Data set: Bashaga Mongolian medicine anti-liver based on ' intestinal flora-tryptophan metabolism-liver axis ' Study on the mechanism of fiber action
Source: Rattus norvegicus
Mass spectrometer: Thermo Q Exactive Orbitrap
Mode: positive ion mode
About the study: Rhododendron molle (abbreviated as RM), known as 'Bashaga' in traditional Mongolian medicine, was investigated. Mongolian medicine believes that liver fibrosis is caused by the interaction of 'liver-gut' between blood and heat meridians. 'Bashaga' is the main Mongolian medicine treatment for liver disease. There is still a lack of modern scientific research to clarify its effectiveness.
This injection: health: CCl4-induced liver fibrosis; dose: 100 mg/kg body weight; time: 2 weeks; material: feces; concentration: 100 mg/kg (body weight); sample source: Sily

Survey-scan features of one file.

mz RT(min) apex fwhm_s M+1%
179.1795 10.17 1.4e5 22 -
526.3950 10.20 2.1e6 11 28
455.3132 10.20 1.7e6 9 26
568.4271 10.20 1.3e6 19 52
339.2318 10.20 1.3e6 7 -
441.2613 10.20 9.1e5 24 26
333.2996 10.20 3.3e5 43 -
249.2577 10.20 2.5e5 15 -
443.3340 10.20 2.3e5 45 -
116.1437 10.20 1.6e5 13 -
270.3305 10.20 1.5e5 20 -
479.3131 10.24 1.5e6 13 -
335.1515 10.24 1.0e6 6 -
421.3098 10.24 9.7e5 9 -
495.3443 10.24 9.5e5 11 -
372.3703 10.24 9.2e5 69 -
417.2433 10.24 7.4e5 19 50
663.4804 10.24 6.4e5 11 50
631.4542 10.24 6.0e5 15 -
255.2105 10.24 5.6e5 19 -
409.3823 10.24 5.4e5 63 39
425.3787 10.24 3.0e5 15 -
371.3152 10.24 2.8e5 19 -
445.2770 10.24 2.1e5 37 -
259.2419 10.24 2.1e5 63 -
716.4414 10.24 1.9e5 48 -
500.3790 10.24 1.8e5 17 -
629.4370 10.24 1.8e5 13 -
279.2318 10.28 2.0e6 13 -
440.2921 10.28 1.5e6 9 -
357.2786 10.28 1.3e6 9 -
352.3206 10.28 8.6e5 11 -
446.3261 10.28 8.3e5 9 -
423.2892 10.28 7.8e5 15 -
487.3240 10.28 7.4e5 6 -
381.3152 10.28 5.5e5 15 -
471.3459 10.28 4.9e5 19 -
326.2688 10.28 4.6e5 13 -
463.2430 10.28 3.1e5 17 -
614.4833 10.28 3.0e5 30 -
559.3961 10.28 2.7e5 24 -
558.3843 10.28 2.5e5 37 -
317.2475 10.28 2.5e5 11 -
443.3882 10.28 2.3e5 13 -
441.3364 10.31 1.6e6 11 30
633.4696 10.31 1.3e6 6 -
423.3257 10.31 8.3e5 11 -
132.0352 10.31 6.7e5 15 -
307.2242 10.31 5.8e5 9 -
130.1538 10.31 4.5e5 41 -
385.3826 10.31 3.6e5 41 -
395.3306 10.31 3.3e5 19 -
161.1325 10.31 2.6e5 37 -
444.3551 10.31 2.4e5 39 -
422.2749 10.31 2.1e5 30 -
245.2261 10.35 1.9e6 9 -
277.2161 10.35 1.7e6 13 -
425.3413 10.35 1.7e6 11 -
110.5220 10.35 1.6e6 22 -
285.2786 10.35 1.4e6 9 -
443.2975 10.35 9.3e5 9 -
570.4571 10.35 3.6e5 28 -
461.2873 10.35 2.5e5 30 -
157.9885 10.35 1.8e5 26 -
304.2997 10.35 1.6e5 15 -
120.0258 10.38 1.4e6 62 -
427.3029 10.38 1.0e6 11 -
112.5183 10.38 6.1e5 36 -
153.9934 10.38 4.5e5 45 -
526.4310 10.38 4.0e5 11 -
117.9598 10.38 3.0e5 60 -
374.3032 10.38 3.0e5 17 -
111.0245 10.38 2.2e5 19 -
441.2998 10.42 2.1e6 11 -
112.5200 10.42 1.5e6 56 -
191.1066 10.42 1.3e6 9 -
425.3047 10.42 1.1e6 11 -
121.0235 10.42 6.8e5 54 -
151.0754 10.42 5.6e5 7 -
291.2317 10.42 4.5e5 11 -
482.4051 10.42 3.9e5 24 -
140.9854 10.42 3.7e5 64 -
100.0144 10.42 3.4e5 24 -
155.9906 10.42 2.9e5 69 -
198.0172 10.42 2.6e5 43 -
717.3948 10.42 2.5e5 22 -
382.2431 10.42 2.4e5 28 -
584.8293 10.42 1.9e5 19 -
399.2715 10.46 1.5e6 11 -
200.2275 10.46 1.4e6 65 -
367.1887 10.46 1.1e6 9 -
367.2816 10.46 1.1e6 6 -
479.2767 10.46 1.0e6 9 -
446.2641 10.46 7.1e5 24 54
115.9644 10.46 6.9e5 49 -
142.9837 10.46 5.4e5 51 -
178.9908 10.46 5.0e5 58 -
438.3786 10.46 4.4e5 24 -
145.9805 10.46 3.8e5 49 -
205.1224 10.46 3.5e5 9 -
